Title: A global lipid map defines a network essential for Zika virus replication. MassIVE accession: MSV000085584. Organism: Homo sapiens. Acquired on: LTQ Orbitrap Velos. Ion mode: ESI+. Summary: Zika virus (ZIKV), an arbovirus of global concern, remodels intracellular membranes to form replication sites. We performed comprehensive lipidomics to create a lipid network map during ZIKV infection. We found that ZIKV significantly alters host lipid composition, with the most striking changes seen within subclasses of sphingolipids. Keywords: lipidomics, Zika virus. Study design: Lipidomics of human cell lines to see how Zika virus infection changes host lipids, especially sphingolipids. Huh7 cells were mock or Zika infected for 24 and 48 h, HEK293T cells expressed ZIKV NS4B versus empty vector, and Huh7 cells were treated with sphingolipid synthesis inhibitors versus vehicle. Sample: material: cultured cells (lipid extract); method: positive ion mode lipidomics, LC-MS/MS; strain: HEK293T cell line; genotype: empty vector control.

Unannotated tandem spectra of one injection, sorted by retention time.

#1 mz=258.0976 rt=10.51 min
- 107.088 | 5,
- 143.169 | 7,
- 170.113 | 17,
- 184.126 | 12,
- 198.197 | 9,
- 214.189 | 11,
- 216.180 | 12,
- 217.059 | 6,
- 229.292 | 6,
- 240.220 | 100

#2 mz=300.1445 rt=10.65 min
- 149.021 | 5,
- 170.017 | 7,
- 192.237 | 13,
- 216.214 | 24,
- 223.154 | 12,
- 240.254 | 22,
- 254.724 | 7,
- 264.846 | 9,
- 282.270 | 100,
- 283.174 | 47

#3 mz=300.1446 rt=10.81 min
- 74.053 | 6,
- 109.091 | 4,
- 115.097 | 3,
- 199.911 | 3,
- 239.088 | 7,
- 240.226 | 10,
- 268.256 | 3,
- 282.323 | 100,
- 283.265 | 14,
- 290.204 | 13

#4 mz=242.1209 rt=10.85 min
- 85.037 | 8,
- 106.102 | 14,
- 127.153 | 13,
- 171.119 | 10,
- 182.043 | 42,
- 196.225 | 26,
- 200.236 | 43,
- 207.128 | 47,
- 214.148 | 6,
- 225.169 | 100

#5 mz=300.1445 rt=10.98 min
- 213.169 | 18,
- 219.175 | 8,
- 241.114 | 7,
- 246.223 | 11,
- 247.123 | 7,
- 259.029 | 8,
- 264.259 | 9,
- 273.328 | 11,
- 282.276 | 100,
- 283.208 | 34

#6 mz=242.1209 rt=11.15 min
- 72.103 | 10,
- 86.103 | 11,
- 106.076 | 4,
- 168.075 | 9,
- 182.143 | 32,
- 199.829 | 23,
- 200.895 | 11,
- 207.228 | 14,
- 214.251 | 17,
- 225.269 | 100

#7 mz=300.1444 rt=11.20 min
- 142.022 | 7,
- 216.224 | 8,
- 245.118 | 12,
- 255.166 | 8,
- 258.950 | 7,
- 264.276 | 5,
- 272.269 | 4,
- 273.274 | 19,
- 282.338 | 100,
- 283.311 | 48

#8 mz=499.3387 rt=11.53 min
- 379.459 | 33,
- 438.953 | 34,
- 441.464 | 100,
- 453.445 | 21,
- 457.376 | 21,
- 459.395 | 22,
- 463.317 | 45,
- 480.763 | 77,
- 481.479 | 86,
- 482.503 | 39

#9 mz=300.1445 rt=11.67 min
- 103.001 | 14,
- 199.150 | 14,
- 200.087 | 25,
- 212.194 | 18,
- 227.042 | 20,
- 240.039 | 39,
- 264.203 | 10,
- 268.334 | 14,
- 273.292 | 94,
- 283.243 | 100

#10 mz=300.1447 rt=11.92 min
- 95.118 | 52,
- 167.132 | 76,
- 194.113 | 46,
- 240.259 | 100,
- 241.135 | 27,
- 243.157 | 70,
- 253.254 | 45,
- 256.104 | 30,
- 268.278 | 33,
- 283.309 | 100

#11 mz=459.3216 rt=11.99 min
- 301.131 | 3,
- 343.173 | 7,
- 399.261 | 3,
- 401.216 | 11,
- 403.349 | 7,
- 415.242 | 3,
- 423.100 | 5,
- 441.478 | 15,
- 442.352 | 100,
- 450.542 | 13

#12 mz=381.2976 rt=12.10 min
- 173.132 | 30,
- 269.206 | 21,
- 289.340 | 34,
- 292.354 | 21,
- 293.292 | 33,
- 315.275 | 100,
- 321.395 | 24,
- 323.207 | 21,
- 345.237 | 24,
- 364.368 | 49

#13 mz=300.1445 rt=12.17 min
- 168.047 | 25,
- 223.241 | 12,
- 228.252 | 15,
- 254.218 | 13,
- 255.194 | 31,
- 264.226 | 34,
- 268.160 | 30,
- 273.270 | 37,
- 282.306 | 100,
- 283.263 | 91

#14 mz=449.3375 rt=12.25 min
- 141.177 | 16,
- 293.330 | 10,
- 301.915 | 11,
- 309.276 | 26,
- 331.370 | 11,
- 411.283 | 11,
- 413.306 | 22,
- 431.463 | 100,
- 433.285 | 11,
- 436.272 | 10

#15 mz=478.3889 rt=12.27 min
- 213.012 | 2,
- 311.326 | 2,
- 390.192 | 3,
- 391.316 | 100,
- 392.284 | 3,
- 410.335 | 2,
- 432.397 | 2,
- 460.432 | 13,
- 461.420 | 67,
- 462.212 | 3

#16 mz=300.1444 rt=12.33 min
- 106.076 | 9,
- 170.180 | 18,
- 198.147 | 19,
- 214.913 | 9,
- 216.265 | 7,
- 242.028 | 5,
- 277.194 | 5,
- 282.341 | 100,
- 283.291 | 57,
- 285.336 | 20

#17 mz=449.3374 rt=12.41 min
- 141.115 | 16,
- 288.893 | 12,
- 291.315 | 26,
- 362.729 | 12,
- 369.274 | 15,
- 387.696 | 13,
- 389.438 | 17,
- 391.073 | 22,
- 417.731 | 14,
- 431.482 | 100

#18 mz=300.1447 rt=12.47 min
- 186.160 | 5,
- 226.222 | 5,
- 232.203 | 7,
- 239.207 | 7,
- 256.272 | 3,
- 259.036 | 4,
- 264.033 | 12,
- 273.245 | 7,
- 282.280 | 100,
- 283.347 | 33

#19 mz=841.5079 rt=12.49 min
- 227.193 | 100,
- 228.125 | 18,
- 271.308 | 3,
- 359.320 | 4,
- 581.534 | 16,
- 823.721 | 3

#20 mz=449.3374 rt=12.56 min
- 111.900 | 89,
- 216.202 | 91,
- 232.762 | 80,
- 239.976 | 82,
- 279.707 | 100,
- 374.097 | 76,
- 385.718 | 95

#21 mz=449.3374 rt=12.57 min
- 289.297 | 12,
- 312.781 | 18,
- 327.323 | 12,
- 334.384 | 15,
- 361.362 | 17,
- 389.659 | 17,
- 391.141 | 30,
- 408.177 | 14,
- 431.365 | 100,
- 432.235 | 28

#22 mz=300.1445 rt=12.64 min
- 106.007 | 34,
- 188.168 | 10,
- 200.253 | 20,
- 212.222 | 26,
- 227.248 | 18,
- 238.075 | 16,
- 259.192 | 21,
- 281.288 | 13,
- 282.247 | 100,
- 283.204 | 56

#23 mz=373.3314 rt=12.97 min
- 107.950 | 4,
- 210.772 | 4,
- 219.056 | 4,
- 286.310 | 5,
- 311.295 | 100,
- 312.327 | 32,
- 313.330 | 15,
- 324.324 | 9,
- 325.327 | 5,
- 355.346 | 4

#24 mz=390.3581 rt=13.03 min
- 95.071 | 9,
- 167.113 | 4,
- 246.217 | 7,
- 257.278 | 7,
- 354.260 | 31,
- 355.422 | 20,
- 356.185 | 4,
- 370.064 | 6,
- 372.725 | 100,
- 374.877 | 5

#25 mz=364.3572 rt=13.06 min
- 100.099 | 91,
- 196.187 | 14,
- 238.292 | 11,
- 247.267 | 33,
- 252.251 | 9,
- 265.286 | 22,
- 266.279 | 12,
- 280.334 | 15,
- 282.336 | 100,
- 294.347 | 16

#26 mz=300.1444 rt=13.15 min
- 146.089 | 36,
- 200.214 | 14,
- 208.190 | 16,
- 211.928 | 17,
- 244.202 | 16,
- 255.301 | 15,
- 265.190 | 22,
- 273.315 | 51,
- 282.330 | 100,
- 283.314 | 70

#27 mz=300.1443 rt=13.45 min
- 169.178 | 8,
- 228.109 | 10,
- 240.244 | 10,
- 241.231 | 13,
- 243.072 | 9,
- 244.053 | 10,
- 269.103 | 15,
- 273.292 | 34,
- 282.320 | 100,
- 283.345 | 41

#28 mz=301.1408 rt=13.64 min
- 106.068 | 36,
- 173.195 | 59,
- 228.270 | 35,
- 241.235 | 48,
- 243.155 | 49,
- 245.220 | 62,
- 265.195 | 59,
- 282.317 | 53,
- 283.328 | 40,
- 284.268 | 100

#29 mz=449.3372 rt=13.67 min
- 95.107 | 100,
- 140.982 | 85,
- 156.934 | 80,
- 158.877 | 82,
- 391.930 | 81,
- 433.505 | 84

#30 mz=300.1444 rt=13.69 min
- 121.991 | 7,
- 158.194 | 7,
- 170.198 | 7,
- 182.209 | 8,
- 212.934 | 31,
- 236.244 | 6,
- 242.011 | 17,
- 272.285 | 11,
- 281.230 | 26,
- 283.349 | 100

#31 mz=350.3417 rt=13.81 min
- 86.119 | 3,
- 115.075 | 2,
- 143.117 | 5,
- 144.149 | 4,
- 171.141 | 98,
- 218.183 | 100,
- 332.272 | 4

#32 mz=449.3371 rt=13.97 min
- 140.974 | 100,
- 141.856 | 95,
- 159.109 | 93,
- 179.982 | 82,
- 180.168 | 83,
- 239.998 | 94,
- 274.117 | 86,
- 277.203 | 91

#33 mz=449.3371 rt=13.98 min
- 290.256 | 15,
- 324.393 | 45,
- 333.150 | 25,
- 389.255 | 23,
- 391.259 | 23,
- 413.096 | 19,
- 431.494 | 100,
- 432.493 | 29,
- 438.390 | 40,
- 441.010 | 17

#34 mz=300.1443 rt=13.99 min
- 159.090 | 10,
- 213.182 | 12,
- 227.278 | 21,
- 229.233 | 13,
- 238.199 | 10,
- 240.230 | 21,
- 241.843 | 13,
- 282.175 | 100,
- 283.177 | 42,
- 283.865 | 19

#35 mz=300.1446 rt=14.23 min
- 106.143 | 24,
- 172.201 | 9,
- 175.185 | 7,
- 210.182 | 7,
- 212.177 | 18,
- 239.287 | 13,
- 262.317 | 21,
- 273.324 | 28,
- 281.342 | 14,
- 283.282 | 100

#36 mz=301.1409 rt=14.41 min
- 92.980 | 42,
- 106.063 | 94,
- 204.969 | 47,
- 214.255 | 47,
- 225.098 | 100,
- 237.201 | 44,
- 245.118 | 46,
- 259.137 | 60,
- 282.346 | 60,
- 283.326 | 43

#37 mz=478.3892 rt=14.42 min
- 311.263 | 4,
- 391.297 | 100,
- 419.257 | 6,
- 420.656 | 3,
- 422.080 | 3,
- 433.316 | 50,
- 443.483 | 4,
- 458.715 | 5,
- 460.482 | 9,
- 461.395 | 10

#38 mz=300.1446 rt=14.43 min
- 68.920 | 54,
- 81.063 | 29,
- 125.121 | 56,
- 185.018 | 45,
- 200.064 | 97,
- 226.087 | 46,
- 236.249 | 60,
- 240.262 | 37,
- 241.204 | 100,
- 244.272 | 64

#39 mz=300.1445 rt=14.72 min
- 106.089 | 10,
- 177.131 | 5,
- 187.128 | 6,
- 240.101 | 16,
- 243.259 | 28,
- 264.165 | 15,
- 265.333 | 19,
- 266.252 | 7,
- 268.156 | 9,
- 282.278 | 100

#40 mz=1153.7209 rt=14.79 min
- 423.055 | 26,
- 745.773 | 25,
- 792.756 | 28,
- 817.693 | 29,
- 818.585 | 62,
- 847.925 | 39,
- 1000.378 | 25,
- 1095.698 | 46,
- 1135.803 | 37,
- 1153.710 | 100

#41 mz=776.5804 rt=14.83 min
- 184.039 | 100,
- 510.091 | 3,
- 522.448 | 2,
- 591.567 | 4,
- 635.726 | 3,
- 689.497 | 4,
- 718.569 | 2,
- 758.761 | 17,
- 759.662 | 11,
- 767.762 | 4

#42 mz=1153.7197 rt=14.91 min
- 817.558 | 100,
- 818.435 | 50,
- 947.567 | 40,
- 977.823 | 36,
- 1035.859 | 31,
- 1036.562 | 33,
- 1037.769 | 31,
- 1081.293 | 51,
- 1096.388 | 43,
- 1115.826 | 29

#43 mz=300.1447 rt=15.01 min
- 184.238 | 40,
- 211.974 | 17,
- 254.074 | 24,
- 265.216 | 25,
- 268.196 | 35,
- 273.316 | 12,
- 274.014 | 14,
- 276.926 | 20,
- 282.320 | 100,
- 283.209 | 83

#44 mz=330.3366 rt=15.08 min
- 87.890 | 7,
- 145.058 | 9,
- 186.144 | 59,
- 213.035 | 8,
- 238.294 | 10,
- 270.261 | 9,
- 271.930 | 13,
- 286.322 | 10,
- 312.331 | 100,
- 313.170 | 28

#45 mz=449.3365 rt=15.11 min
- 149.024 | 94,
- 150.027 | 100,
- 179.828 | 50,
- 236.747 | 52,
- 295.167 | 41,
- 307.851 | 48,
- 317.247 | 53,
- 340.184 | 56

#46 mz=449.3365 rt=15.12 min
- 85.055 | 38,
- 141.177 | 83,
- 142.121 | 92,
- 289.681 | 37,
- 290.352 | 40,
- 291.243 | 37,
- 309.307 | 68,
- 431.501 | 100,
- 432.395 | 45,
- 440.771 | 27

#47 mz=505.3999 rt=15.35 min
- 320.704 | 22,
- 331.331 | 19,
- 445.277 | 47,
- 447.265 | 35,
- 449.504 | 29,
- 486.753 | 30,
- 487.423 | 100,
- 488.388 | 55,
- 497.125 | 69,
- 499.304 | 36

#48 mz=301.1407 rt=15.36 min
- 106.093 | 22,
- 111.120 | 39,
- 171.032 | 31,
- 189.222 | 52,
- 214.117 | 44,
- 217.177 | 26,
- 245.033 | 55,
- 245.793 | 23,
- 255.278 | 100,
- 282.352 | 69

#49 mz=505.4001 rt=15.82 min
- 167.066 | 32,
- 211.161 | 51,
- 331.400 | 39,
- 335.256 | 43,
- 358.665 | 31,
- 372.237 | 42,
- 447.444 | 62,
- 455.660 | 33,
- 486.483 | 100,
- 497.854 | 93

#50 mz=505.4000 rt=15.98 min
- 295.085 | 32,
- 371.370 | 29,
- 384.901 | 17,
- 388.423 | 28,
- 449.513 | 18,
- 455.214 | 52,
- 460.551 | 33,
- 487.580 | 100,
- 488.576 | 94,
- 496.736 | 25

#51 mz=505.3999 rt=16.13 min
- 385.351 | 31,
- 387.254 | 30,
- 401.493 | 30,
- 407.353 | 57,
- 460.443 | 41,
- 469.151 | 31,
- 474.758 | 30,
- 487.423 | 100,
- 488.466 | 83,
- 497.043 | 63

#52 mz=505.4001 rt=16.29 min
- 289.885 | 20,
- 350.432 | 18,
- 379.360 | 17,
- 417.286 | 21,
- 445.233 | 17,
- 447.470 | 28,
- 470.120 | 15,
- 487.538 | 100,
- 488.537 | 73,
- 497.236 | 35

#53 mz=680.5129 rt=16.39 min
- 125.000 | 3,
- 184.074 | 100,
- 185.077 | 27,
- 186.078 | 12

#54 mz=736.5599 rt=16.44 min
- 104.107 | 16,
- 184.074 | 100,
- 199.170 | 16,
- 227.201 | 12,
- 255.233 | 9,
- 283.263 | 20,
- 311.259 | 8,
- 450.298 | 20,
- 497.177 | 4,
- 595.468 | 11

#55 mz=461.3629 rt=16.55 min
- 83.053 | 10,
- 85.061 | 43,
- 99.077 | 40,
- 141.038 | 78,
- 148.991 | 8,
- 155.052 | 44,
- 289.047 | 100,
- 303.103 | 64,
- 307.189 | 41,
- 321.229 | 35

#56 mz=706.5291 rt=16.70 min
- 125.000 | 3,
- 184.074 | 100,
- 185.077 | 28,
- 186.078 | 12

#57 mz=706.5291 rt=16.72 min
- 184.087 | 100,
- 185.075 | 31,
- 186.069 | 15

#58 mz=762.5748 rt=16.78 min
- 184.074 | 100,
- 351.906 | 3,
- 372.393 | 3,
- 450.298 | 11,
- 476.315 | 18,
- 491.975 | 3,
- 535.561 | 3,
- 577.514 | 7,
- 579.482 | 6,
- 621.486 | 6

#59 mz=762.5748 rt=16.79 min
- 184.055 | 15,
- 450.396 | 9,
- 476.356 | 11,
- 575.604 | 12,
- 576.595 | 17,
- 577.613 | 94,
- 621.594 | 71,
- 703.591 | 12,
- 704.654 | 100,
- 744.609 | 9

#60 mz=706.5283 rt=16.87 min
- 125.000 | 3,
- 184.074 | 100,
- 185.077 | 27,
- 186.078 | 11

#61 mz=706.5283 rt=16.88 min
- 184.018 | 100,
- 185.027 | 34,
- 186.018 | 13

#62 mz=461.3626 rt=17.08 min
- 85.112 | 30,
- 99.082 | 35,
- 113.060 | 9,
- 141.034 | 65,
- 148.920 | 13,
- 155.035 | 60,
- 289.093 | 100,
- 303.124 | 73,
- 307.171 | 23,
- 321.186 | 21

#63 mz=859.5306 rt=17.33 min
- 264.996 | 3,
- 282.984 | 100,
- 577.586 | 40,
- 599.590 | 38,
- 603.341 | 2,
- 617.574 | 6

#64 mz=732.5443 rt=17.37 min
- 184.065 | 100,
- 185.068 | 31,
- 186.061 | 11

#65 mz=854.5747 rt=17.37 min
- 133.086 | 5,
- 184.074 | 9,
- 227.201 | 100,
- 228.204 | 52,
- 229.206 | 5,
- 255.232 | 56,
- 256.236 | 34,
- 283.264 | 89,
- 284.267 | 61,
- 285.270 | 10

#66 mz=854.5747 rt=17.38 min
- 227.165 | 62,
- 228.167 | 29,
- 255.187 | 41,
- 256.267 | 26,
- 283.260 | 100,
- 284.221 | 56,
- 767.723 | 7,
- 794.595 | 12,
- 836.692 | 23,
- 837.599 | 27

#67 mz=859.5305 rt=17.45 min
- 264.989 | 2,
- 283.000 | 100,
- 577.578 | 38,
- 599.561 | 36,
- 617.583 | 5

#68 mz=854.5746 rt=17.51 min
- 227.242 | 52,
- 228.209 | 32,
- 255.221 | 17,
- 256.214 | 16,
- 283.253 | 88,
- 284.259 | 54,
- 767.576 | 22,
- 794.657 | 21,
- 836.511 | 33,
- 837.717 | 100

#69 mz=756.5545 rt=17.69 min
- 183.997 | 100,
- 518.613 | 2,
- 680.620 | 20,
- 698.561 | 14

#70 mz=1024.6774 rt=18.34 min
- 500.589 | 51,
- 501.452 | 52,
- 694.437 | 70,
- 761.669 | 78,
- 854.771 | 64,
- 908.646 | 56,
- 964.507 | 57,
- 966.640 | 100,
- 988.712 | 51,
- 1007.840 | 77

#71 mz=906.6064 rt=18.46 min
- 602.471 | 17,
- 622.075 | 15,
- 624.163 | 21,
- 626.014 | 20,
- 796.742 | 21,
- 819.684 | 22,
- 847.917 | 15,
- 848.758 | 100,
- 870.710 | 50,
- 890.576 | 18

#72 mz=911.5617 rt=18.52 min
- 283.021 | 63,
- 283.818 | 3,
- 627.502 | 2,
- 629.640 | 26,
- 651.625 | 100,
- 669.624 | 6

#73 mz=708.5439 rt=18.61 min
- 125.000 | 3,
- 184.074 | 100,
- 185.077 | 28,
- 186.078 | 12

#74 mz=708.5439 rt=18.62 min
- 184.066 | 100,
- 185.044 | 28,
- 186.008 | 12

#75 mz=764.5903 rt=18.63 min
- 577.611 | 3,
- 578.653 | 4,
- 579.619 | 20,
- 623.571 | 100,
- 624.405 | 4,
- 706.645 | 31,
- 746.655 | 3

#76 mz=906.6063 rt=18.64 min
- 485.501 | 35,
- 626.366 | 20,
- 641.282 | 21,
- 706.614 | 18,
- 728.532 | 22,
- 846.710 | 100,
- 848.560 | 33,
- 855.617 | 19,
- 863.128 | 29,
- 888.760 | 51

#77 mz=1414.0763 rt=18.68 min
- 706.615 | 57,
- 707.617 | 100,
- 708.587 | 53,
- 720.636 | 7,
- 721.670 | 14,
- 722.692 | 9,
- 889.710 | 2,
- 890.702 | 8,
- 891.666 | 3,
- 1355.227 | 4

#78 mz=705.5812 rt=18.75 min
- 184.074 | 100,
- 185.077 | 27,
- 186.078 | 11

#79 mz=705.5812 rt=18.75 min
- 184.050 | 100,
- 185.068 | 34,
- 186.074 | 11,
- 687.748 | 14

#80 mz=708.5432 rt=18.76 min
- 125.000 | 3,
- 184.074 | 100,
- 185.077 | 28,
- 186.078 | 12

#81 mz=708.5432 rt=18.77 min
- 184.027 | 100,
- 184.992 | 33,
- 185.997 | 15

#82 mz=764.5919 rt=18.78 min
- 184.057 | 73,
- 524.362 | 8,
- 577.653 | 5,
- 578.610 | 5,
- 579.631 | 28,
- 623.655 | 46,
- 705.749 | 5,
- 706.653 | 100,
- 707.558 | 3,
- 746.693 | 4

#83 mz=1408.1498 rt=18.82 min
- 685.699 | 2,
- 686.751 | 3,
- 703.651 | 59,
- 704.654 | 100,
- 705.688 | 63,
- 717.886 | 2,
- 718.752 | 6,
- 886.659 | 32,
- 887.760 | 74,
- 888.739 | 45

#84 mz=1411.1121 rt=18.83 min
- 703.739 | 38,
- 704.716 | 58,
- 705.719 | 28,
- 706.675 | 38,
- 707.665 | 69,
- 708.691 | 34,
- 721.699 | 8,
- 889.881 | 39,
- 890.772 | 100,
- 891.712 | 69

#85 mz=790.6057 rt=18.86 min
- 184.014 | 8,
- 591.670 | 3,
- 603.674 | 5,
- 604.660 | 8,
- 605.641 | 37,
- 649.644 | 22,
- 732.615 | 100,
- 733.625 | 2

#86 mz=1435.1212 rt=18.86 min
- 703.633 | 63,
- 717.725 | 3,
- 732.616 | 75,
- 733.363 | 4,
- 746.622 | 10,
- 915.015 | 12,
- 915.712 | 100,
- 916.423 | 4

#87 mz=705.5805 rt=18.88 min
- 125.000 | 2,
- 184.074 | 100,
- 185.077 | 28,
- 186.078 | 11

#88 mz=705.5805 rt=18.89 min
- 184.070 | 100,
- 185.115 | 32,
- 186.065 | 14,
- 687.786 | 12

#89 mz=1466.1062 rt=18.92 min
- 732.664 | 61,
- 733.671 | 100,
- 734.652 | 51,
- 746.662 | 10,
- 747.673 | 13,
- 748.689 | 6,
- 915.649 | 3,
- 916.701 | 6,
- 917.684 | 4,
- 1407.252 | 6

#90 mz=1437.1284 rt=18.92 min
- 703.639 | 39,
- 704.695 | 52,
- 705.718 | 30,
- 732.635 | 43,
- 733.679 | 85,
- 734.654 | 35,
- 747.792 | 10,
- 915.745 | 44,
- 916.705 | 100,
- 917.723 | 72

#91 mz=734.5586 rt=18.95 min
- 184.056 | 100,
- 185.027 | 28,
- 186.040 | 10

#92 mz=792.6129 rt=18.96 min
- 184.125 | 24,
- 476.498 | 3,
- 607.759 | 5,
- 609.646 | 4,
- 651.729 | 8,
- 733.676 | 35,
- 734.680 | 100,
- 735.650 | 4,
- 754.739 | 10,
- 755.678 | 3

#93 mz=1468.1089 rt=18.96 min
- 98.984 | 2,
- 125.000 | 7,
- 184.073 | 100,
- 185.077 | 24,
- 186.078 | 13

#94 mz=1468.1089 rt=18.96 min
- 732.690 | 30,
- 733.679 | 80,
- 734.660 | 100,
- 735.656 | 68,
- 736.623 | 18,
- 747.677 | 11,
- 748.740 | 13,
- 749.691 | 12,
- 917.832 | 6,
- 1409.200 | 6

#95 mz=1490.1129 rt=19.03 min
- 732.635 | 92,
- 733.597 | 2,
- 746.667 | 13,
- 758.670 | 100,
- 759.458 | 3,
- 772.646 | 13,
- 915.747 | 5,
- 941.762 | 5,
- 1431.230 | 6

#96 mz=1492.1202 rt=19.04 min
- 732.667 | 56,
- 733.668 | 92,
- 734.657 | 38,
- 747.705 | 15,
- 758.662 | 65,
- 759.645 | 100,
- 760.649 | 51,
- 772.697 | 9,
- 773.691 | 14,
- 1433.333 | 11

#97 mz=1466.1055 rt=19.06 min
- 732.701 | 56,
- 733.681 | 100,
- 734.666 | 49,
- 746.710 | 8,
- 747.691 | 13,
- 748.727 | 7,
- 915.770 | 2,
- 916.749 | 8,
- 917.821 | 4,
- 1407.266 | 4

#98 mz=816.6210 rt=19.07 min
- 91.945 | 6,
- 98.897 | 6,
- 184.074 | 100,
- 255.231 | 9,
- 321.292 | 7,
- 416.934 | 7,
- 482.133 | 7,
- 564.656 | 6,
- 630.559 | 14,
- 631.557 | 59

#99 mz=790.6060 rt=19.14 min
- 95.085 | 3,
- 119.086 | 3,
- 121.101 | 4,
- 184.074 | 100,
- 262.253 | 11,
- 264.271 | 3,
- 265.254 | 3,
- 591.537 | 3,
- 605.542 | 8,
- 649.519 | 22

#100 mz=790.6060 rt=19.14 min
- 184.041 | 8,
- 591.624 | 13,
- 603.621 | 5,
- 604.611 | 6,
- 605.613 | 39,
- 610.773 | 6,
- 649.574 | 100,
- 730.437 | 3,
- 731.657 | 4,
- 732.665 | 98

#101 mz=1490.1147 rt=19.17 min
- 732.650 | 89,
- 746.729 | 10,
- 758.634 | 100,
- 772.649 | 14,
- 915.758 | 4,
- 941.743 | 4,
- 1431.216 | 6

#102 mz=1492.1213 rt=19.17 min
- 732.647 | 63,
- 733.658 | 100,
- 734.743 | 52,
- 747.702 | 14,
- 748.734 | 10,
- 758.740 | 65,
- 759.704 | 98,
- 760.690 | 55,
- 773.730 | 16,
- 774.654 | 10

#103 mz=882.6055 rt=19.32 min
- 308.150 | 38,
- 476.470 | 32,
- 479.365 | 23,
- 526.478 | 38,
- 600.391 | 64,
- 626.405 | 100,
- 628.496 | 22,
- 795.526 | 62,
- 822.693 | 48,
- 836.440 | 34

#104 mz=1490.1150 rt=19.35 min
- 731.769 | 3,
- 732.669 | 100,
- 746.647 | 15,
- 758.060 | 7,
- 758.685 | 93,
- 759.489 | 3,
- 772.701 | 16,
- 915.794 | 5,
- 941.744 | 5,
- 1431.287 | 6

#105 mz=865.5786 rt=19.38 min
- 605.685 | 7,
- 680.067 | 24,
- 680.828 | 100,
- 725.776 | 11,
- 732.804 | 14,
- 733.758 | 12,
- 734.689 | 61,
- 736.123 | 6,
- 806.169 | 8,
- 848.686 | 5

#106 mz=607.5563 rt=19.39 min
- 247.296 | 18,
- 248.234 | 21,
- 265.224 | 100,
- 266.245 | 100,
- 267.259 | 53,
- 268.264 | 37,
- 321.290 | 17,
- 322.281 | 21,
- 532.599 | 24,
- 533.601 | 15

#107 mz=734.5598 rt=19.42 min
- 184.036 | 100,
- 185.023 | 25,
- 186.018 | 10

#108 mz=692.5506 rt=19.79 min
- 125.000 | 3,
- 184.074 | 100,
- 185.077 | 26,
- 186.078 | 12,
- 692.557 | 3

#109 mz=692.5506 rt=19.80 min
- 184.087 | 100,
- 185.097 | 31,
- 186.083 | 13,
- 451.426 | 4,
- 452.501 | 3,
- 550.674 | 2,
- 551.596 | 15

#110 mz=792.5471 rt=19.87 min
- 184.031 | 59,
- 605.649 | 6,
- 606.692 | 14,
- 607.649 | 44,
- 651.604 | 100,
- 652.371 | 6

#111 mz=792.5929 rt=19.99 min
- 184.036 | 95,
- 605.653 | 7,
- 606.686 | 12,
- 607.665 | 52,
- 651.602 | 100

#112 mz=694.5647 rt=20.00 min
- 125.000 | 3,
- 184.074 | 100,
- 185.077 | 28,
- 186.078 | 12

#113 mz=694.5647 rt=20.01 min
- 184.042 | 100,
- 185.054 | 30,
- 186.053 | 14

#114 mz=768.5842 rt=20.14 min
- 184.054 | 100,
- 184.985 | 23,
- 186.041 | 7,
- 526.525 | 3,
- 527.450 | 6,
- 528.391 | 3,
- 585.596 | 7,
- 627.633 | 4,
- 709.593 | 36

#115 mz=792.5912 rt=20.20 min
- 184.066 | 100,
- 526.422 | 7,
- 552.435 | 6,
- 605.694 | 4,
- 606.650 | 8,
- 607.665 | 34,
- 651.613 | 14

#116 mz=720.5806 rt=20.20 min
- 125.000 | 3,
- 184.074 | 100,
- 185.077 | 26,
- 186.078 | 11

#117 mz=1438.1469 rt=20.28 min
- 718.675 | 64,
- 719.688 | 100,
- 720.651 | 54,
- 732.745 | 8,
- 733.685 | 15,
- 734.727 | 9,
- 901.887 | 5,
- 902.791 | 7,
- 903.847 | 5,
- 1379.218 | 6

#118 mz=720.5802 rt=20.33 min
- 125.000 | 3,
- 184.074 | 100,
- 185.077 | 27,
- 186.078 | 11
